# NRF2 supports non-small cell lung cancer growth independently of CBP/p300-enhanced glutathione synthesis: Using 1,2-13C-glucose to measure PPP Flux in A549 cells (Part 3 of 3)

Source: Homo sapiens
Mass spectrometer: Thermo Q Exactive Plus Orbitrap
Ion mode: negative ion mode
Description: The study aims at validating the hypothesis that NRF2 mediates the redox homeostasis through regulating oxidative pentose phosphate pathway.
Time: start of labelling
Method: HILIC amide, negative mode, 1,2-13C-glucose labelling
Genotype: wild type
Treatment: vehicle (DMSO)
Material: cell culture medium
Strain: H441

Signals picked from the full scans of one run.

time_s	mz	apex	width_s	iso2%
8	106.040	2.9e6	1	-
8	134.894	6.1e6	1	-
8	136.891	2.0e6	1	-
8	130.991	1.8e6	12	-
8	114.935	1.7e6	1	-
9	158.938	7.2e6	2	1
9	116.927	1.4e7	43	-
9	141.016	6.1e6	52	1
9	194.905	3.5e6	42	-
9	117.927	1.6e6	31	-
9	60.016	1.3e7	3	-
9	61.017	4.9e6	3	-
10	61.987	1.1e7	2	-
11	69.008	1.3e6	2	-
12	61.017	5.0e6	1	-
12	69.008	2.0e6	2	-
13	60.016	1.2e7	2	-
13	69.008	2.0e6	1	-
14	69.008	2.1e6	5	-
14	61.017	5.1e6	1	-
16	60.016	1.2e7	1	-
17	61.017	5.1e6	5	-
17	65.013	4.6e6	2	-
17	119.034	1.4e6	9	-
18	119.034	1.7e6	1	-
18	61.987	1.2e7	7	-
18	61.017	5.1e6	1	-
18	60.016	1.3e7	3	-
19	65.013	5.0e6	3	-
20	60.016	1.3e7	2	-
20	61.987	1.1e7	1	-
20	61.017	5.4e6	2	-
21	60.016	1.2e7	2	-
22	61.987	1.1e7	1	-
24	60.016	1.2e7	2	-
24	61.987	1.1e7	3	-
24	61.017	5.1e6	4	-
24	60.016	1.1e7	2	-
24	61.987	1.1e7	1	-
24	65.013	4.8e6	4	-
25	61.017	4.7e6	1	-
26	61.987	1.2e7	3	-
26	119.034	1.6e6	4	-
27	61.017	4.5e6	1	-
27	61.987	1.1e7	4	-
29	61.017	5.0e6	1	-
30	119.034	1.3e6	2	-
30	60.016	1.1e7	2	-
31	60.016	1.1e7	1	-
31	61.987	1.1e7	1	-
31	60.016	1.3e7	1	-
31	61.987	1.1e7	1	-
32	61.017	5.3e6	3	-
32	119.034	1.8e6	2	-
33	60.016	1.2e7	3	-
33	61.987	1.2e7	1	-
34	61.987	1.1e7	1	-
35	61.017	5.0e6	3	-
35	60.016	1.2e7	3	-
36	61.987	1.1e7	2	-
36	61.017	5.0e6	3	-
37	119.034	1.8e6	4	-
37	61.987	1.1e7	2	-
37	65.013	4.1e6	4	-
38	60.016	1.2e7	1	-
39	61.987	1.2e7	3	-
39	61.987	1.1e7	1	-
40	60.016	1.2e7	1	-
40	61.987	1.1e7	1	-
41	146.965	5.4e6	41	-
41	61.987	1.2e7	2	-
41	61.017	5.2e6	4	-
42	60.016	1.2e7	2	-
42	119.034	1.6e6	5	-
42	61.017	4.7e6	1	-
43	60.016	1.3e7	1	-
43	65.013	4.6e6	6	-
44	60.016	1.2e7	2	-
44	119.034	1.6e6	2	-
44	61.987	1.2e7	3	-
44	61.017	5.0e6	1	-
45	60.016	1.2e7	2	-
46	61.987	9.9e6	1	-
47	61.987	1.1e7	3	-
47	61.017	5.4e6	4	-
47	119.034	1.7e6	4	-
48	60.016	1.1e7	2	-
48	65.013	3.8e6	2	-
49	119.034	1.4e6	1	-
49	61.987	9.5e6	2	-
50	485.282	2.4e6	3	7
50	293.179	2.4e6	3	5
50	65.013	3.8e6	1	-
50	119.034	1.7e6	2	-
51	325.184	2.2e7	3	5
51	339.200	1.2e7	3	5
51	265.148	1.0e7	3	5
51	168.988	7.0e6	178	-
51	134.893	5.8e6	4	-
51	136.890	1.6e6	4	-
51	420.070	2.2e6	3	-
51	311.169	2.3e7	3	5
51	61.017	5.0e6	2	-
52	60.016	1.2e7	4	-
52	419.067	1.2e7	3	-
52	297.153	7.5e6	3	4
52	212.979	3.4e6	116	-
52	209.085	4.5e6	3	5
52	65.013	3.9e6	4	-
52	119.034	1.6e6	1	-
53	61.987	7.3e6	2	-
54	60.016	1.3e7	5	-
54	61.017	4.7e6	1	-
54	135.970	3.0e6	4	5
54	251.096	3.0e6	3	6
54	473.400	4.7e6	3	6
54	160.910	2.9e6	50	-
55	60.016	1.2e7	1	-
55	459.327	3.0e6	3	-
55	695.312	2.5e6	3	7
55	407.247	3.8e6	2	9
55	119.034	1.7e6	7	-
56	165.040	8.9e6	3	7
56	225.061	1.5e6	3	-
57	205.159	2.0e6	2	-
57	112.984	1.6e7	3	1
57	65.013	3.7e6	3	-
57	313.078	1.5e7	3	-
57	91.021	4.1e6	3	-
57	314.078	2.9e6	3	-
57	315.075	2.0e6	3	-
57	447.064	1.7e6	4	22
57	283.264	9.1e7	3	2
57	379.252	2.0e6	3	-
57	371.066	1.8e6	3	-
57	435.269	1.4e6	3	-
58	374.245	5.8e6	3	3
58	61.017	3.7e6	2	-
58	281.248	2.3e6	3	27
58	269.248	4.5e6	3	2
58	420.250	2.8e6	3	4
58	434.266	6.1e6	3	-
58	255.233	1.2e8	3	1
58	239.059	4.6e7	2	9
58	223.028	1.5e7	2	9
58	297.047	7.8e6	3	-
58	373.045	3.8e6	4	17
58	146.965	2.3e6	6	-
58	299.026	2.1e6	4	-
58	224.027	2.0e6	2	11
58	219.102	1.6e6	2	9
58	298.046	1.3e6	3	-
59	240.058	5.4e6	3	7
59	437.240	3.0e6	3	4
59	351.221	2.1e6	3	-
59	60.016	1.3e7	4	-
59	116.927	1.2e7	8	-
59	227.201	1.1e7	3	1
59	61.017	5.2e6	9	-
59	241.217	3.0e6	3	-
59	207.011	2.0e6	3	-
59	119.016	1.3e6	55	-
60	297.243	2.0e6	4	-
60	60.016	1.3e7	1	-
60	61.987	9.1e6	6	-
61	65.013	3.7e6	2	-
61	117.927	1.3e6	10	-
61	165.040	1.8e7	3	7
61	60.016	1.2e7	1	-
61	61.987	1.1e7	2	-
61	255.009	9.6e6	3	4
61	225.061	8.9e6	3	7
61	124.990	4.3e6	1	-
61	240.994	3.5e6	3	5
61	257.984	2.3e6	3	6
61	299.259	1.9e6	3	-
62	166.039	1.7e6	3	7
62	60.016	1.3e7	1	-
62	241.039	2.1e6	3	-
62	119.034	1.7e6	12	-
63	236.078	2.0e6	3	9
64	124.990	1.0e7	3	4
64	293.176	1.8e6	3	-
64	248.973	1.0e8	157	-
64	60.016	1.3e7	3	-
64	158.911	3.3e6	116	-
66	60.016	1.2e7	3	-
66	160.910	3.0e6	67	-
66	61.017	4.8e6	2	-
66	157.122	3.1e6	3	-
66	61.987	1.8e7	1	-
67	61.987	2.2e7	1	-
67	209.948	8.3e6	3	15
67	65.013	4.0e6	10	-
67	225.926	3.0e6	3	-
68	130.991	3.7e6	5	-
68	161.913	3.4e6	3	-
68	116.927	3.0e6	1	-
68	61.987	2.2e7	5	-
68	134.893	2.2e6	6	-
68	60.016	1.2e7	2	-
69	225.007	1.9e6	2	-
70	146.965	8.2e6	7	-
71	60.016	1.2e7	1	-
72	60.016	1.2e7	2	-
72	65.013	3.3e6	2	-
72	133.991	2.3e6	2	-
73	95.951	1.4e6	1	-
73	112.954	1.3e6	3	-
73	349.251	2.0e6	3	4
73	106.040	1.9e6	5	-
74	119.034	1.6e6	2	-
74	134.893	1.4e6	2	-
75	173.117	1.2e7	2	-
75	192.048	5.8e6	2	4
75	289.101	1.4e6	2	-
75	333.091	8.6e6	2	5
75	171.102	2.1e6	2	-
75	61.987	1.2e7	3	-
76	242.176	2.8e6	2	-
76	119.034	2.1e6	5	-
76	60.016	1.3e7	2	-
76	61.987	1.4e7	1	-
76	61.017	5.5e6	2	-
76	217.002	3.1e6	41	2
77	61.017	5.5e6	1	-
78	61.987	1.4e7	2	-
78	60.016	1.4e7	2	1
78	61.017	5.6e6	2	-
79	61.017	5.6e6	8	-
79	61.987	1.3e7	8	-
80	60.016	1.4e7	1	-
80	60.016	1.3e7	1	-
80	61.987	1.2e7	1	-
80	141.016	6.5e6	66	-
81	60.016	1.3e7	1	-
81	121.028	1.4e6	5	-
82	80.915	1.9e6	3	-
82	119.034	2.0e6	11	-
82	78.918	1.8e6	4	-
86	249.976	2.4e6	149	-
87	61.017	5.2e6	1	-
87	60.016	1.3e7	1	-
87	61.017	5.1e6	1	-
88	61.987	1.1e7	1	-
89	60.016	1.3e7	4	-
89	61.987	1.2e7	3	-
91	61.987	1.2e7	3	-
92	61.017	5.3e6	2	-
93	119.034	1.7e6	2	-
94	61.987	1.2e7	3	-
95	61.987	1.2e7	2	-
95	61.017	5.5e6	4	-
96	119.034	1.9e6	3	-
97	61.987	1.3e7	1	-
98	90.017	3.3e6	1	-
99	61.017	5.1e6	2	-
99	146.965	6.2e6	47	-
100	114.026	1.5e6	2	-
100	61.017	5.4e6	3	-
101	61.987	1.4e7	4	-
101	90.017	8.0e6	3	-
101	60.016	1.4e7	9	-
101	65.013	3.6e6	2	-
102	90.018	7.8e6	1	-
102	61.017	4.9e6	2	-
103	60.016	1.3e7	2	-
104	61.987	1.4e7	3	-
104	60.016	1.3e7	1	-
104	114.026	2.2e6	7	-
105	114.027	1.6e6	1	-
105	60.016	1.3e7	5	-
106	61.987	1.3e7	3	-
106	61.017	5.2e6	3	-
106	60.016	1.3e7	1	-
106	119.034	1.8e6	5	-
106	94.979	1.5e6	6	-
107	65.013	4.1e6	6	-
108	119.034	1.7e6	2	-
110	60.016	1.2e7	1	-
110	61.017	4.9e6	2	-
110	114.026	1.6e6	5	-
110	61.987	1.3e7	2	-
110	60.016	1.3e7	2	-
110	119.034	1.7e6	3	-
111	61.987	1.3e7	2	-
113	60.016	1.3e7	3	-
113	61.987	1.2e7	2	-
114	117.927	1.3e6	28	-
114	60.016	1.2e7	1	-
114	61.017	5.3e6	7	-
114	119.034	1.8e6	3	-
115	60.016	1.2e7	2	-
115	117.927	1.5e6	1	-
115	158.938	1.3e6	10	-
115	116.927	1.4e7	52	-
115	134.893	1.7e6	5	-
116	165.018	6.6e6	5	1
116	121.028	1.7e6	5	-
116	119.034	1.7e6	2	-
117	119.034	1.6e6	1	-
117	61.987	1.1e7	1	-
118	61.987	1.1e7	2	-
118	61.017	5.4e6	6	-
119	60.016	1.3e7	6	-
119	65.013	4.4e6	7	-
120	119.034	1.9e6	6	-
121	61.987	1.1e7	1	-
121	61.987	1.1e7	3	-
123	61.017	5.1e6	8	-
123	61.987	9.4e6	2	-
124	60.016	1.2e7	4	-
124	209.948	2.0e6	2	14
124	231.027	1.6e6	5	31
124	266.114	1.5e6	2	-
124	215.023	1.4e6	6	-
124	182.929	3.0e6	2	42
124	158.911	1.9e6	3	-
125	155.910	1.6e6	3	74
125	134.893	4.7e7	7	33
125	135.894	5.3e6	9	29
125	169.833	1.4e6	14	-
125	167.836	1.4e6	13	-
125	132.899	2.4e6	9	-
126	60.016	1.3e7	2	-
126	60.016	1.1e7	1	-
126	137.034	1.4e6	6	-
127	176.842	1.3e6	9	-
127	286.912	1.3e6	6	-
127	208.934	1.0e7	5	-
127	92.927	4.3e6	8	-
127	210.931	4.3e6	5	-
127	94.924	3.1e6	8	-
127	60.016	1.1e7	1	-
128	146.866	1.6e6	7	-
128	144.869	1.5e6	5	-
130	158.938	2.3e6	4	-
130	61.017	4.4e6	2	-
130	144.869	1.5e6	2	-
131	116.927	4.8e6	5	-
132	134.893	4.3e7	3	-
132	119.034	1.7e6	10	-
132	155.910	1.5e6	2	80
132	61.987	5.7e6	2	-
132	182.929	2.9e6	2	48
132	209.948	2.0e6	2	16
132	195.905	1.3e6	3	-
132	60.016	1.2e7	4	-
132	194.905	7.3e6	3	-
132	65.013	5.3e6	12	-
132	303.013	1.9e6	10	-
133	61.017	4.8e6	1	-
134	60.016	1.2e7	1	-
134	61.987	6.7e6	2	-
135	130.991	1.3e6	15	-
137	60.016	1.3e7	2	-
137	160.910	2.4e6	18	-
137	61.017	5.2e6	2	-
138	61.987	1.1e7	1	-
138	158.911	2.6e6	112	-
139	60.016	1.3e7	3	-
140	61.017	5.1e6	2	-
141	61.017	5.2e6	2	-
142	60.016	1.2e7	2	-
143	61.987	1.2e7	6	-
145	61.987	1.3e7	1	-
145	60.016	1.4e7	2	-
145	61.017	5.5e6	6	-
145	186.113	3.0e6	4	-
145	146.965	4.9e6	66	-
146	60.016	1.3e7	2	-
148	61.987	1.4e7	6	-
149	61.987	1.3e7	1	-
150	101.023	1.4e6	2	-
151	61.987	1.4e7	3	-
151	60.016	1.3e7	2	-
151	61.017	5.5e6	3	-
152	61.987	1.4e7	1	-
152	65.013	5.5e6	3	-
152	160.910	2.2e6	107	-
153	61.987	1.5e7	1	-
154	61.987	1.6e7	2	-
154	60.016	1.2e7	1	-
154	61.017	5.7e6	3	-
156	61.017	5.6e6	3	-
156	134.893	1.5e6	6	-
157	61.987	1.6e7	5	-
159	61.987	1.6e7	1	-
159	61.017	5.7e6	3	-
160	60.016	1.3e7	2	-
162	65.013	4.3e6	9	-
162	61.017	5.7e6	2	-
163	61.987	1.7e7	4	-
163	60.016	1.4e7	5	-
165	61.017	5.6e6	5	-
166	61.987	1.7e7	3	-
168	65.013	3.8e6	6	-
169	60.016	1.2e7	2	-
169	61.987	1.8e7	5	-
169	127.000	1.3e6	28	-
